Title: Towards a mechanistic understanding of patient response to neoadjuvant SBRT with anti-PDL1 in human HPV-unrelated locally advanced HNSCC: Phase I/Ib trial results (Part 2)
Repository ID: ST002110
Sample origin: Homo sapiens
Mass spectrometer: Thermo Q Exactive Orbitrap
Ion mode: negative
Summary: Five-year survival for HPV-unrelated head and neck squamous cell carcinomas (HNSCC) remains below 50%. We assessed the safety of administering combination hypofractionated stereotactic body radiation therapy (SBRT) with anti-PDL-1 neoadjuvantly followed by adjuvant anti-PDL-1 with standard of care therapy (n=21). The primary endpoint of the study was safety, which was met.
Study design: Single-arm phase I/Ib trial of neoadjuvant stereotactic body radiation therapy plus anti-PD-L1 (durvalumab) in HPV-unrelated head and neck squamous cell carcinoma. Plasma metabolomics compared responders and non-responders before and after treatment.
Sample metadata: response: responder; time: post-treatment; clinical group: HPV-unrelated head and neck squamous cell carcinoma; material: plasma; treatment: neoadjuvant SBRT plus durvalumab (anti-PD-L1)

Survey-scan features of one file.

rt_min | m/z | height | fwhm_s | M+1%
0.82 | 312.893 | 2.5e4 | 4 | -
0.82 | 244.963 | 2.4e4 | 4 | -
0.82 | 248.895 | 2.4e4 | 4 | -
0.82 | 224.916 | 2.4e4 | 3 | -
0.82 | 240.881 | 2.2e4 | 4 | -
0.82 | 214.005 | 2.2e4 | 11 | -
0.82 | 272.922 | 2.2e4 | 4 | -
0.82 | 196.899 | 2.1e4 | 3 | -
0.82 | 427.010 | 2.1e4 | 4 | -
0.82 | 350.870 | 1.9e4 | 3 | -
0.82 | 124.982 | 1.8e4 | 5 | -
0.82 | 332.960 | 1.8e4 | 4 | -
0.82 | 184.949 | 1.8e4 | 6 | -
0.82 | 220.944 | 1.6e4 | 2 | -
0.82 | 458.826 | 1.6e4 | 2 | -
0.82 | 262.872 | 1.5e4 | 3 | -
0.82 | 302.864 | 1.3e4 | 3 | -
0.82 | 356.921 | 1.3e4 | 3 | -
0.82 | 264.952 | 1.2e4 | 3 | -
0.82 | 318.966 | 9.6e3 | 4 | -
0.83 | 100.984 | 1.6e5 | 7 | -
0.83 | 168.972 | 4.4e4 | 5 | -
0.83 | 132.922 | 1.4e4 | 7 | -
0.83 | 448.992 | 1.3e4 | 4 | -
0.83 | 118.925 | 1.2e4 | 29 | -
0.83 | 330.880 | 1.1e4 | 2 | -
0.83 | 132.919 | 9.1e3 | 4 | -
0.84 | 248.978 | 6.1e4 | 7 | -
0.84 | 186.938 | 3.4e4 | 6 | -
0.84 | 178.933 | 3.0e4 | 4 | -
0.84 | 182.988 | 2.7e4 | 5 | -
0.84 | 115.000 | 2.7e4 | 5 | -
0.84 | 184.967 | 2.7e4 | 4 | -
0.84 | 158.943 | 2.7e4 | 4 | -
0.84 | 250.975 | 2.1e4 | 7 | -
0.84 | 310.979 | 1.8e4 | 7 | -
0.84 | 138.998 | 1.1e4 | 4 | -
0.84 | 262.907 | 9.9e3 | 5 | -
0.84 | 144.044 | 9.9e3 | 11 | -
0.84 | 173.103 | 9.6e3 | 3 | -
0.84 | 96.987 | 8.0e3 | 3 | -
0.84 | 160.892 | 1.1e5 | 55 | -
0.84 | 136.890 | 1.0e5 | 12 | -
0.84 | 159.893 | 1.0e5 | 57 | -
0.84 | 122.966 | 8.5e4 | 5 | -
0.84 | 166.956 | 6.0e4 | 4 | -
0.84 | 158.892 | 5.7e4 | 58 | -
0.84 | 164.977 | 3.0e4 | 5 | -
0.84 | 405.028 | 1.9e4 | 6 | -
0.84 | 252.925 | 1.9e4 | 6 | -
0.84 | 118.941 | 1.4e4 | 6 | -
0.84 | 290.903 | 1.2e4 | 4 | -
0.84 | 303.952 | 1.1e4 | 20 | -
0.84 | 137.891 | 1.1e4 | 10 | -
0.84 | 224.930 | 1.0e4 | 9 | -
0.84 | 116.958 | 9.7e3 | 4 | -
0.84 | 112.011 | 8.5e3 | 4 | -
0.87 | 248.054 | 6.0e4 | 2 | -
0.87 | 202.048 | 3.9e4 | 2 | -
0.87 | 151.025 | 2.6e4 | 2 | -
0.87 | 270.036 | 1.9e4 | 2 | -
0.88 | 198.074 | 9.3e4 | 2 | -
0.88 | 243.062 | 2.7e4 | 3 | -
0.88 | 170.079 | 2.7e4 | 2 | -
0.88 | 238.067 | 1.7e4 | 2 | -
0.89 | 135.893 | 2.9e4 | 11 | -
0.89 | 287.054 | 6.7e3 | 2 | -
0.90 | 263.048 | 7.8e3 | 2 | -
0.90 | 472.886 | 9.3e3 | 4 | -
0.90 | 724.713 | 8.1e3 | 3 | -
0.90 | 123.030 | 7.4e3 | 2 | -
0.91 | 656.726 | 1.6e4 | 5 | -
0.92 | 674.737 | 1.3e4 | 6 | -
0.92 | 718.729 | 1.0e4 | 5 | -
0.92 | 848.752 | 9.3e3 | 2 | -
0.92 | 694.700 | 8.9e3 | 4 | -
0.92 | 182.056 | 7.0e3 | 2 | -
0.92 | 764.733 | 6.4e3 | 6 | -
0.93 | 696.745 | 1.4e5 | 11 | -
0.93 | 91.029 | 1.0e5 | 6 | -
0.93 | 702.732 | 5.4e4 | 11 | 16
0.93 | 692.703 | 2.1e4 | 7 | -
0.93 | 261.942 | 1.9e4 | 25 | -
0.93 | 132.899 | 1.6e4 | 11 | -
0.93 | 732.721 | 1.5e4 | 10 | -
0.93 | 74.992 | 1.4e4 | 6 | -
0.93 | 120.953 | 1.1e4 | 6 | -
0.93 | 116.948 | 9.3e3 | 31 | -
0.93 | 203.947 | 7.8e3 | 31 | -
0.93 | 141.066 | 6.1e3 | 3 | -
0.93 | 112.050 | 5.5e3 | 2 | -
0.93 | 187.009 | 3.3e4 | 6 | -
0.93 | 280.977 | 1.1e4 | 6 | -
0.93 | 740.709 | 9.2e3 | 4 | -
0.93 | 146.996 | 8.5e3 | 14 | -
0.93 | 115.002 | 6.0e3 | 7 | -
0.94 | 144.055 | 7.1e3 | 5 | -
0.95 | 159.014 | 1.1e4 | 9 | -
0.95 | 240.981 | 1.0e4 | 15 | -
0.96 | 132.980 | 5.2e4 | 13 | -
